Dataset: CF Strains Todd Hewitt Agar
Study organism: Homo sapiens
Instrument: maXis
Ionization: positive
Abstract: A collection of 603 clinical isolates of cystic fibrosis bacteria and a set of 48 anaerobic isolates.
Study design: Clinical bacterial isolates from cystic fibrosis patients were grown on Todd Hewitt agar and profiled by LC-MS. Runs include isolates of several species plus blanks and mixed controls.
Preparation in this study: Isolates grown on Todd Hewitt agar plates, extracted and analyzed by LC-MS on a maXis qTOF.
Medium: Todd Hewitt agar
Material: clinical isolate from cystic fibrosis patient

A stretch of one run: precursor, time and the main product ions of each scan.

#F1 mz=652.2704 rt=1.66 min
[
152.056, int 31
182.109, int 22
203.104, int 100
215.137, int 30
217.081, int 20
259.113, int 19
285.052, int 22
343.112, int 25
351.124, int 19
634.353, int 19
]

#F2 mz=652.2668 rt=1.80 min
[
198.085, int 21
198.124, int 23
203.102, int 100
247.133, int 18
256.131, int 36
343.111, int 24
343.194, int 22
353.090, int 18
373.131, int 19
433.251, int 19
]

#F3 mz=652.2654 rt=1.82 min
[
178.081, int 15
203.103, int 100
213.123, int 16
214.147, int 16
225.141, int 16
225.219, int 16
243.133, int 24
259.089, int 17
259.124, int 17
354.166, int 18
]

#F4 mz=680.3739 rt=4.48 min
[
229.155, int 10
230.116, int 18
244.131, int 8
263.141, int 15
344.182, int 12
353.194, int 12
360.192, int 100
361.195, int 25
459.254, int 10
678.396, int 12
]

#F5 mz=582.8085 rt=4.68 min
[
155.079, int 26
229.152, int 100
230.152, int 20
245.125, int 27
286.172, int 22
360.188, int 26
383.224, int 57
384.229, int 20
399.199, int 34
539.267, int 19
]

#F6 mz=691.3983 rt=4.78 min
[
211.141, int 27
213.155, int 20
227.097, int 25
229.158, int 21
326.204, int 22
342.175, int 20
344.179, int 100
345.190, int 20
524.316, int 32
583.322, int 45
]

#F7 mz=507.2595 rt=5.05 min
[
102.057, int 17
116.069, int 32
179.069, int 18
188.971, int 15
197.127, int 27
232.963, int 15
415.266, int 20
415.727, int 18
435.850, int 16
505.335, int 100
]

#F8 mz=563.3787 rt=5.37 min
[
120.082, int 27
211.152, int 17
233.091, int 14
271.103, int 15
292.178, int 14
307.195, int 16
336.039, int 14
357.087, int 15
385.266, int 14
563.377, int 100
]

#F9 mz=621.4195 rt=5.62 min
[
149.055, int 12
209.032, int 12
215.142, int 12
232.000, int 10
406.188, int 11
407.379, int 11
540.003, int 12
557.245, int 12
594.226, int 10
621.417, int 100
]

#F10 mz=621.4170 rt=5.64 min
[
129.074, int 13
192.028, int 15
255.121, int 13
283.979, int 14
357.075, int 12
358.105, int 13
383.041, int 13
413.302, int 14
540.007, int 13
621.416, int 100
]

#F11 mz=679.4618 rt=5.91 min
[
84.047, int 14
149.014, int 17
170.077, int 15
172.089, int 14
217.101, int 14
244.128, int 21
259.106, int 14
450.074, int 14
574.023, int 15
679.457, int 100
]

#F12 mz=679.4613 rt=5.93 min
[
101.061, int 8
214.808, int 8
229.150, int 8
407.872, int 8
420.234, int 9
437.191, int 10
475.235, int 9
485.667, int 8
502.542, int 10
679.458, int 100
]

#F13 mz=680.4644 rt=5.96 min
[
177.016, int 38
177.074, int 31
199.107, int 30
202.066, int 31
315.141, int 35
321.283, int 34
423.087, int 35
467.145, int 34
518.052, int 32
680.467, int 100
]

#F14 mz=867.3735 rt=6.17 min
[
437.193, int 4
438.196, int 2
453.169, int 100
454.173, int 26
455.169, int 13
456.168, int 4
]

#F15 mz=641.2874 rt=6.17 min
[
233.070, int 17
300.111, int 69
300.209, int 18
367.147, int 100
367.197, int 22
367.651, int 72
369.157, int 21
434.185, int 54
434.682, int 54
437.195, int 60
]

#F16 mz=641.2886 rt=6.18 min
[
300.112, int 91
367.150, int 27
367.655, int 24
368.158, int 18
389.072, int 16
434.693, int 18
435.181, int 18
437.197, int 100
438.199, int 23
551.118, int 22
]

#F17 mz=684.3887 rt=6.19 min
[
256.253, int 9
267.190, int 9
270.185, int 100
270.245, int 8
271.190, int 43
272.203, int 15
273.204, int 13
273.239, int 9
437.196, int 41
438.194, int 20
]

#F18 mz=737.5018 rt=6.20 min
[
118.091, int 6
241.080, int 6
306.279, int 12
325.329, int 9
360.164, int 7
437.192, int 100
438.196, int 35
705.295, int 7
725.477, int 7
737.499, int 52
]

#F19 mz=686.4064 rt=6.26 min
[
152.107, int 3
186.948, int 3
200.980, int 3
239.102, int 3
270.184, int 35
271.191, int 6
272.201, int 100
273.204, int 23
276.975, int 3
475.132, int 3
]

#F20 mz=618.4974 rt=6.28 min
[
101.099, int 4
292.169, int 5
294.183, int 35
295.192, int 9
347.254, int 4
347.303, int 100
348.305, int 22
349.305, int 5
390.890, int 4
481.933, int 5
]

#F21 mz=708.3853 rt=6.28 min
[
124.124, int 10
311.208, int 10
338.036, int 9
411.159, int 10
437.193, int 100
438.199, int 48
452.300, int 9
459.260, int 9
465.012, int 9
549.489, int 10
]

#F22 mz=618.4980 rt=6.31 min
[
214.086, int 7
279.000, int 7
294.184, int 42
294.220, int 9
295.183, int 35
347.304, int 100
348.308, int 25
349.312, int 7
475.275, int 6
496.034, int 6
]

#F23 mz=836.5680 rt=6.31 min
[
274.210, int 4
290.202, int 4
292.167, int 10
293.169, int 5
294.183, int 100
295.186, int 24
296.193, int 6
312.193, int 7
565.379, int 6
566.378, int 3
]

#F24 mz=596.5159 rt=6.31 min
[
222.954, int 4
270.184, int 9
271.190, int 4
272.203, int 100
273.204, int 23
308.294, int 11
309.299, int 6
310.187, int 4
325.322, int 29
326.323, int 9
]

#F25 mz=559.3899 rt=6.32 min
[
267.116, int 3
270.187, int 11
270.226, int 3
272.200, int 100
273.204, int 26
274.209, int 5
288.196, int 79
289.199, int 29
290.199, int 4
294.183, int 3
]

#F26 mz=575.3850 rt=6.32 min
[
166.048, int 9
198.129, int 8
262.164, int 9
287.959, int 8
288.194, int 100
289.198, int 36
351.150, int 9
362.272, int 15
387.098, int 10
410.002, int 9
]

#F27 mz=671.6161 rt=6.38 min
[
97.065, int 10
131.087, int 10
167.985, int 9
250.827, int 11
305.017, int 9
347.302, int 100
348.311, int 25
495.878, int 8
537.496, int 9
597.101, int 9
]

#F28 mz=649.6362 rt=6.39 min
[
124.080, int 13
258.929, int 11
260.085, int 10
308.295, int 34
309.296, int 17
323.319, int 11
325.322, int 100
326.320, int 22
339.343, int 11
353.934, int 10
]

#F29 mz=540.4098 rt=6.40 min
[
87.047, int 8
172.050, int 6
270.185, int 16
272.023, int 7
272.200, int 100
273.203, int 20
275.154, int 6
278.030, int 6
340.338, int 6
352.693, int 8
]

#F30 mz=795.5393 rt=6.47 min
[
64.921, int 12
131.000, int 11
398.416, int 11
430.165, int 11
437.200, int 13
456.957, int 12
593.390, int 16
720.291, int 17
747.002, int 12
795.541, int 100
]

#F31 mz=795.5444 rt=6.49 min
[
136.114, int 13
176.071, int 13
233.130, int 18
323.685, int 20
500.223, int 14
617.990, int 13
631.725, int 13
695.273, int 13
789.990, int 13
795.544, int 100
]

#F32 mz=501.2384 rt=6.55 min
[
164.929, int 8
317.143, int 20
318.222, int 13
335.153, int 100
336.164, int 17
353.162, int 42
354.226, int 8
409.185, int 39
410.195, int 21
498.827, int 9
]

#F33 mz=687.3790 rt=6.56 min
[
317.142, int 10
318.145, int 9
323.163, int 16
335.156, int 27
353.166, int 25
354.161, int 7
409.189, int 100
410.192, int 34
413.266, int 8
549.484, int 10
]

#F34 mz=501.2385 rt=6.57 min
[
208.262, int 12
264.209, int 11
301.169, int 11
317.143, int 21
335.150, int 100
336.157, int 28
346.776, int 12
353.166, int 31
357.164, int 14
409.190, int 43
]

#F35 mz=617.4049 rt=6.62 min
[
214.149, int 14
242.173, int 15
252.985, int 14
313.237, int 14
318.189, int 14
320.196, int 100
320.262, int 15
321.205, int 13
338.214, int 14
409.189, int 14
]

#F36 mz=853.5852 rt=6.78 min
[
55.078, int 10
117.095, int 10
131.014, int 10
234.182, int 10
268.938, int 10
356.058, int 10
446.261, int 10
466.346, int 12
603.161, int 10
853.584, int 100
]

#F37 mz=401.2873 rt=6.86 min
[
112.989, int 14
119.087, int 12
130.081, int 12
164.951, int 14
296.293, int 16
296.351, int 14
297.139, int 12
333.907, int 15
336.342, int 11
401.287, int 100
]

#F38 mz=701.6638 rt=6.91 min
[
327.102, int 12
336.327, int 15
349.317, int 81
349.366, int 8
350.322, int 18
351.324, int 12
353.353, int 28
375.334, int 100
376.338, int 25
377.345, int 10
]

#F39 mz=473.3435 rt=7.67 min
[
135.052, int 10
160.121, int 8
162.051, int 7
192.184, int 7
202.103, int 7
206.953, int 7
277.103, int 8
317.166, int 11
433.123, int 7
473.342, int 100
]

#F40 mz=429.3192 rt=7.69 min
[
81.071, int 7
197.140, int 6
241.178, int 6
288.198, int 10
293.211, int 6
295.172, int 6
320.983, int 6
323.066, int 6
354.282, int 6
429.317, int 100
]

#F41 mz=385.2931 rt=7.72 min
[
86.862, int 7
121.100, int 5
187.000, int 9
202.103, int 6
217.125, int 6
223.168, int 6
324.324, int 28
325.329, int 6
328.200, int 6
385.292, int 100
]

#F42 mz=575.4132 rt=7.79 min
[
202.041, int 13
249.159, int 16
265.756, int 15
297.244, int 29
337.234, int 15
379.211, int 15
471.045, int 15
504.669, int 15
541.315, int 13
575.412, int 100
]

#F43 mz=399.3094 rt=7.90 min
[
84.080, int 11
133.068, int 12
134.021, int 14
135.093, int 17
169.005, int 12
176.923, int 14
200.031, int 11
217.107, int 12
362.078, int 13
399.310, int 100
]

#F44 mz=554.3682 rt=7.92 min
[
133.088, int 28
157.127, int 26
216.100, int 30
357.189, int 37
389.244, int 32
407.279, int 59
493.283, int 54
498.343, int 24
505.320, int 28
554.363, int 100
]

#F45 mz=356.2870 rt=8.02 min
[
58.044, int 6
109.105, int 7
159.071, int 8
172.077, int 41
173.080, int 9
186.093, int 10
214.150, int 7
294.851, int 7
311.295, int 6
354.281, int 100
]

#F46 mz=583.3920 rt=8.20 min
[
157.100, int 20
186.126, int 32
202.126, int 22
389.250, int 24
447.290, int 18
505.340, int 19
525.618, int 18
561.364, int 24
581.337, int 21
583.387, int 100
]

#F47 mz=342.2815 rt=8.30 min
[
106.054, int 12
157.885, int 11
159.069, int 11
163.152, int 11
172.077, int 33
188.073, int 11
207.208, int 15
253.097, int 12
297.157, int 10
342.282, int 100
]

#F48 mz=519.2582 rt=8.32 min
[
118.085, int 18
121.977, int 17
180.079, int 20
204.038, int 17
299.065, int 17
353.296, int 18
363.171, int 18
364.184, int 18
407.161, int 19
519.264, int 100
]

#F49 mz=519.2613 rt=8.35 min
[
113.137, int 12
135.001, int 16
217.177, int 12
298.223, int 10
307.104, int 13
307.127, int 11
363.170, int 17
364.172, int 10
475.140, int 10
519.259, int 100
]

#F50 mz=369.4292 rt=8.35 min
[
86.098, int 33
130.076, int 21
132.101, int 29
156.174, int 31
158.856, int 26
256.300, int 53
324.327, int 100
325.333, int 27
351.340, int 20
369.426, int 47
]

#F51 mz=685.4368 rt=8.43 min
[
183.205, int 2
353.267, int 100
354.269, int 21
355.274, int 5
553.334, int 2
685.438, int 37
]

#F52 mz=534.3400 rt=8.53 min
[
138.025, int 8
218.163, int 8
223.132, int 8
259.071, int 8
364.176, int 12
376.159, int 9
422.212, int 27
478.281, int 12
531.449, int 9
534.341, int 100
]

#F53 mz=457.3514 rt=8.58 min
[
109.099, int 11
159.046, int 13
191.967, int 12
228.970, int 13
238.218, int 11
368.450, int 13
406.465, int 10
407.351, int 13
409.327, int 10
457.349, int 100
]

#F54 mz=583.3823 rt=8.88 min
[
187.058, int 20
211.133, int 26
239.163, int 33
283.264, int 24
385.217, int 65
421.254, int 52
422.262, int 26
437.320, int 25
525.370, int 22
583.379, int 100
]

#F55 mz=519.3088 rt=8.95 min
[
149.023, int 10
237.111, int 10
275.175, int 20
303.165, int 16
344.195, int 14
405.239, int 25
498.250, int 10
516.328, int 24
517.363, int 34
519.307, int 100
]

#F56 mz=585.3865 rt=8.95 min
[
207.135, int 20
237.114, int 22
385.222, int 19
421.256, int 100
421.310, int 21
422.264, int 19
437.333, int 28
583.376, int 40
583.442, int 93
585.387, int 21
]

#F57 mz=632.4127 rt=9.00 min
[
209.083, int 12
301.207, int 14
308.153, int 14
348.138, int 8
460.267, int 27
520.284, int 9
572.397, int 35
573.398, int 8
630.398, int 22
632.414, int 100
]

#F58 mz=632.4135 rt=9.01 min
[
225.108, int 12
249.074, int 12
262.143, int 15
348.141, int 11
460.263, int 24
520.290, int 18
572.395, int 26
573.401, int 15
630.403, int 16
632.413, int 100
]

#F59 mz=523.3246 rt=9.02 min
[
107.051, int 16
264.127, int 20
304.191, int 37
307.186, int 23
413.213, int 16
467.266, int 22
520.318, int 21
521.309, int 15
521.339, int 34
523.323, int 100
]

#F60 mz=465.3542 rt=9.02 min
[
98.984, int 7
133.104, int 7
137.139, int 8
190.119, int 9
239.726, int 9
352.209, int 7
353.230, int 11
355.065, int 7
368.352, int 12
465.356, int 100
]

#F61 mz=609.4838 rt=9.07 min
[
198.191, int 4
242.101, int 8
243.108, int 5
278.143, int 4
308.146, int 4
327.227, int 100
328.229, int 23
354.231, int 4
488.333, int 4
548.352, int 12
]

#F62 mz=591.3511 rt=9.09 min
[
217.118, int 19
235.134, int 30
263.129, int 56
264.129, int 20
281.136, int 29
334.198, int 18
479.220, int 21
531.331, int 35
589.392, int 17
591.350, int 100
]

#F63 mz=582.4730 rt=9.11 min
[
102.091, int 22
115.037, int 15
123.119, int 11
311.296, int 30
312.303, int 16
368.353, int 100
369.356, int 36
394.366, int 13
521.394, int 13
582.481, int 14
]

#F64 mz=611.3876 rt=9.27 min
[
87.046, int 19
195.099, int 13
200.129, int 14
236.918, int 12
261.171, int 19
287.185, int 14
429.213, int 12
453.208, int 12
609.403, int 18
611.379, int 100
]

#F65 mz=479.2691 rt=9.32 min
[
107.082, int 9
135.114, int 8
184.883, int 10
197.962, int 9
208.210, int 11
343.201, int 8
377.247, int 9
423.230, int 9
441.294, int 10
479.268, int 100
]

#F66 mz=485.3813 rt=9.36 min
[
97.102, int 10
155.063, int 9
184.888, int 9
221.194, int 10
242.851, int 9
255.214, int 10
307.236, int 9
460.410, int 10
483.467, int 11
485.382, int 100
]

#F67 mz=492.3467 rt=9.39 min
[
211.131, int 17
258.184, int 20
348.211, int 17
380.217, int 24
435.284, int 19
436.285, int 66
437.295, int 16
490.337, int 16
490.387, int 25
492.346, int 100
]

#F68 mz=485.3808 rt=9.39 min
[
146.912, int 12
175.038, int 18
184.895, int 13
190.048, int 11
196.114, int 14
234.221, int 17
242.845, int 13
370.964, int 11
377.185, int 12
485.380, int 100
]

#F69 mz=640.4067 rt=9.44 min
[
87.047, int 20
157.102, int 23
171.100, int 19
197.132, int 21
216.150, int 21
287.180, int 22
510.302, int 25
559.348, int 19
637.385, int 44
640.409, int 100
]

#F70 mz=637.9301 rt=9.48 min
[
87.043, int 60
88.048, int 72
145.084, int 56
203.127, int 82
211.098, int 60
271.118, int 79
308.292, int 45
635.372, int 83
635.417, int 100
636.396, int 59
]

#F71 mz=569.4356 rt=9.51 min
[
157.101, int 29
251.141, int 14
307.209, int 24
363.268, int 66
511.270, int 14
512.276, int 11
513.380, int 11
567.328, int 23
567.395, int 11
569.434, int 100
]

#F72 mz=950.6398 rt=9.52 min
[
283.195, int 3
286.180, int 22
287.183, int 4
288.196, int 100
289.199, int 24
290.171, int 3
290.198, int 3
336.775, int 3
590.286, int 2
946.549, int 3
]

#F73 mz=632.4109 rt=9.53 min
[
224.062, int 13
306.143, int 13
308.149, int 13
355.074, int 15
357.065, int 16
372.107, int 12
460.261, int 16
572.390, int 31
630.401, int 13
632.411, int 100
]

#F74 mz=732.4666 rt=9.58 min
[
217.116, int 13
306.173, int 27
323.284, int 13
339.932, int 13
560.317, int 21
672.444, int 26
686.414, int 17
687.441, int 31
688.445, int 21
732.472, int 100
]

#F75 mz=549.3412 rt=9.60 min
[
137.059, int 28
165.055, int 35
183.066, int 45
295.191, int 34
296.198, int 23
317.172, int 21
318.179, int 28
489.316, int 54
546.374, int 31
549.340, int 100
]

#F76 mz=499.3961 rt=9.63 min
[
95.089, int 11
132.106, int 9
197.970, int 9
217.118, int 9
221.108, int 8
225.917, int 9
291.111, int 11
319.250, int 8
461.229, int 8
499.396, int 100
]

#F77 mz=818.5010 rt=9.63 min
[
154.096, int 23
275.129, int 14
304.188, int 16
534.256, int 14
685.439, int 84
686.431, int 44
757.510, int 15
759.486, int 19
816.477, int 16
818.495, int 100
]

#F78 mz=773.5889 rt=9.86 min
[
117.093, int 12
132.038, int 11
186.117, int 12
219.172, int 40
260.156, int 11
281.109, int 12
313.204, int 11
413.265, int 19
771.485, int 11
773.587, int 100
]

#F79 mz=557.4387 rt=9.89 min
[
97.030, int 11
149.057, int 14
205.170, int 12
236.129, int 13
252.114, int 11
317.193, int 15
498.348, int 29
536.368, int 12
555.422, int 21
557.439, int 100
]

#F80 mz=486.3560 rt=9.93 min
[
60.942, int 12
138.128, int 11
141.132, int 12
163.078, int 13
245.099, int 12
265.065, int 17
321.124, int 26
373.194, int 13
374.231, int 35
486.357, int 100
]

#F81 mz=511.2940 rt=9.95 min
[
175.040, int 16
223.096, int 17
231.082, int 13
256.262, int 13
282.276, int 14
345.145, int 14
372.355, int 18
440.209, int 14
509.311, int 16
511.293, int 100
]

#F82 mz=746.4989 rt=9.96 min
[
318.169, int 32
413.270, int 42
491.334, int 32
551.337, int 38
579.380, int 31
663.501, int 38
685.473, int 50
686.471, int 42
743.487, int 31
746.489, int 100
]

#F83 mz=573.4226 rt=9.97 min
[
193.122, int 35
203.127, int 20
222.153, int 18
247.105, int 53
248.095, int 22
266.133, int 32
331.159, int 25
461.299, int 30
512.393, int 19
573.419, int 100
]

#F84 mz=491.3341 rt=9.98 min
[
99.902, int 13
128.066, int 14
164.179, int 15
171.167, int 13
265.059, int 19
332.079, int 15
377.176, int 13
379.211, int 25
489.298, int 16
491.333, int 100
]

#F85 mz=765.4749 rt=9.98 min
[
144.080, int 18
283.117, int 28
469.291, int 16
663.464, int 17
705.449, int 27
761.478, int 17
762.499, int 27
762.569, int 17
763.465, int 21
765.472, int 100
]

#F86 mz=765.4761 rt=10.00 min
[
117.092, int 28
283.118, int 27
577.450, int 25
663.496, int 21
705.457, int 18
761.557, int 19
762.586, int 30
762.859, int 18
763.469, int 22
765.475, int 100
]

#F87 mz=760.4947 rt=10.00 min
[
263.092, int 11
274.177, int 20
283.120, int 16
293.173, int 14
298.152, int 12
310.836, int 12
335.218, int 13
757.504, int 13
758.489, int 14
760.497, int 100
]

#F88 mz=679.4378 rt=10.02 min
[
477.327, int 26
535.472, int 26
537.487, int 22
577.459, int 40
608.390, int 26
637.473, int 24
663.453, int 58
664.459, int 24
677.416, int 73
679.438, int 100
]

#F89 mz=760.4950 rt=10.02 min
[
235.091, int 11
278.000, int 12
283.121, int 12
288.245, int 11
320.149, int 14
337.177, int 12
701.512, int 11
757.530, int 14
758.491, int 15
760.496, int 100
]

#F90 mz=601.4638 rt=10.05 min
[
90.978, int 7
128.990, int 6
284.810, int 7
290.200, int 9
405.310, int 8
405.947, int 8
421.287, int 7
488.299, int 7
599.461, int 9
601.462, int 100
]

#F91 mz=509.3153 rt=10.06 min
[
92.062, int 12
149.023, int 12
175.030, int 12
206.956, int 13
250.110, int 12
325.278, int 14
375.195, int 12
421.362, int 12
426.811, int 12
509.314, int 100
]

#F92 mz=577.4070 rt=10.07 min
[
158.020, int 20
193.119, int 17
237.143, int 21
375.207, int 20
389.269, int 25
407.278, int 100
408.278, int 17
477.174, int 17
575.409, int 27
577.407, int 63
]

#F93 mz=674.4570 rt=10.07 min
[
132.102, int 19
156.136, int 24
200.165, int 47
237.078, int 48
262.171, int 21
535.470, int 38
536.473, int 21
613.455, int 21
672.440, int 50
674.461, int 100
]

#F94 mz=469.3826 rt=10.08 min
[
109.099, int 8
184.886, int 11
198.964, int 8
227.195, int 9
296.806, int 8
343.216, int 10
466.451, int 8
467.393, int 16
467.436, int 9
469.386, int 100
]

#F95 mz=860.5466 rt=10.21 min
[
132.101, int 8
195.013, int 9
415.177, int 10
471.241, int 14
527.307, int 14
800.519, int 14
856.054, int 9
858.532, int 13
858.599, int 11
860.543, int 100
]

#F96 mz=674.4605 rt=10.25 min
[
230.117, int 17
250.144, int 46
251.143, int 15
293.173, int 33
294.137, int 35
295.140, int 23
312.144, int 16
335.224, int 15
421.257, int 28
674.462, int 100
]

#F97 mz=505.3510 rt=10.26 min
[
280.083, int 24
281.099, int 31
283.115, int 34
337.113, int 31
393.166, int 24
393.227, int 62
457.291, int 33
465.326, int 25
503.282, int 75
505.347, int 100
]

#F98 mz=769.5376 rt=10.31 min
[
267.184, int 15
334.163, int 40
389.203, int 32
421.254, int 17
430.291, int 20
516.352, int 16
602.441, int 18
605.403, int 17
765.504, int 17
769.537, int 100
]

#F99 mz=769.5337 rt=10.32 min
[
317.218, int 24
332.152, int 16
333.150, int 16
421.255, int 16
477.319, int 22
478.321, int 24
486.350, int 16
602.442, int 16
767.501, int 18
769.528, int 100
]

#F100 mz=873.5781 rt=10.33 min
[
215.120, int 18
226.949, int 20
326.182, int 22
389.778, int 22
619.398, int 20
708.455, int 25
813.563, int 44
814.583, int 20
815.573, int 22
873.581, int 100
]

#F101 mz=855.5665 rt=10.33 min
[
164.012, int 26
206.987, int 16
237.818, int 17
387.225, int 18
415.220, int 22
433.236, int 17
434.225, int 18
615.910, int 15
686.470, int 20
855.568, int 100
]

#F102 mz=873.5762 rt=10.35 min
[
87.045, int 15
150.137, int 13
170.120, int 13
358.993, int 13
708.451, int 20
793.573, int 17
813.563, int 19
814.568, int 18
870.594, int 22
873.583, int 100
]

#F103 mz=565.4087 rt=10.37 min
[
282.277, int 43
310.314, int 28
327.337, int 28
353.232, int 32
363.174, int 45
377.264, int 76
381.261, int 60
382.270, int 37
420.245, int 46
565.404, int 100
]

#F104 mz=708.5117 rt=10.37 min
[
185.990, int 20
279.086, int 19
288.200, int 32
551.332, int 19
607.392, int 24
609.387, int 18
646.465, int 19
663.459, int 100
664.459, int 52
706.480, int 66
]

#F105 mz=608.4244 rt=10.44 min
[
197.160, int 38
239.047, int 47
309.331, int 41
310.315, int 40
327.331, int 45
433.245, int 41
495.296, int 100
605.400, int 82
606.403, int 49
608.419, int 94
]

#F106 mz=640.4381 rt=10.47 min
[
159.116, int 93
182.125, int 99
185.134, int 91
206.896, int 86
214.161, int 100
282.026, int 96
283.256, int 88
423.291, int 84
436.842, int 87
637.431, int 96
]

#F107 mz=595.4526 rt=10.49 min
[
84.120, int 16
135.008, int 22
192.139, int 29
226.940, int 17
264.122, int 26
310.307, int 31
560.476, int 17
593.370, int 45
593.408, int 22
595.454, int 100
]

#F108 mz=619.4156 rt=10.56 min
[
175.030, int 14
222.879, int 13
507.374, int 13
559.516, int 15
560.386, int 15
573.367, int 13
580.339, int 15
616.570, int 18
617.426, int 31
619.417, int 100
]

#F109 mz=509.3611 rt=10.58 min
[
84.082, int 11
90.977, int 10
175.030, int 10
274.805, int 10
397.235, int 14
398.237, int 13
470.119, int 9
470.175, int 10
507.322, int 11
509.362, int 100
]

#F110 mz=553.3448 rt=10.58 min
[
112.959, int 13
298.347, int 17
441.213, int 16
497.279, int 100
498.284, int 38
499.288, int 17
550.627, int 39
551.401, int 15
551.480, int 17
551.637, int 31
]

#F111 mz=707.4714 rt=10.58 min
[
169.047, int 20
551.336, int 21
607.391, int 37
646.462, int 31
663.462, int 49
704.480, int 31
704.972, int 73
705.476, int 39
705.971, int 21
707.476, int 100
]

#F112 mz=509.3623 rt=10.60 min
[
109.107, int 13
123.125, int 12
125.136, int 8
329.127, int 8
397.237, int 22
415.682, int 9
469.334, int 12
470.327, int 14
475.449, int 13
509.362, int 100
]

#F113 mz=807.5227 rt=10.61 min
[
273.213, int 11
276.168, int 12
291.143, int 11
293.103, int 17
385.161, int 11
386.208, int 11
423.247, int 12
804.534, int 16
805.506, int 14
807.522, int 100
]

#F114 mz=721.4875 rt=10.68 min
[
262.180, int 20
287.103, int 17
288.193, int 25
497.279, int 17
576.516, int 44
685.436, int 21
717.424, int 21
719.469, int 100
719.568, int 19
721.490, int 93
]

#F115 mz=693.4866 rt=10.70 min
[
381.257, int 20
497.274, int 22
505.348, int 35
523.358, int 38
524.363, int 20
549.494, int 20
550.490, int 26
690.439, int 23
691.506, int 19
693.486, int 100
]

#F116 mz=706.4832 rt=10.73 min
[
288.197, int 30
438.278, int 36
551.323, int 23
564.518, int 26
594.404, int 35
646.466, int 32
647.470, int 23
704.467, int 24
704.959, int 24
706.484, int 100
]

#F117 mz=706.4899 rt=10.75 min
[
81.073, int 27
251.085, int 55
312.219, int 26
563.507, int 40
607.388, int 41
646.465, int 30
663.449, int 25
664.452, int 47
704.964, int 40
706.497, int 100
]

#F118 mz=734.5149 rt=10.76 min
[
88.052, int 18
95.056, int 17
164.012, int 17
203.130, int 19
316.302, int 22
394.197, int 20
443.414, int 17
575.508, int 18
584.586, int 18
734.513, int 100
]
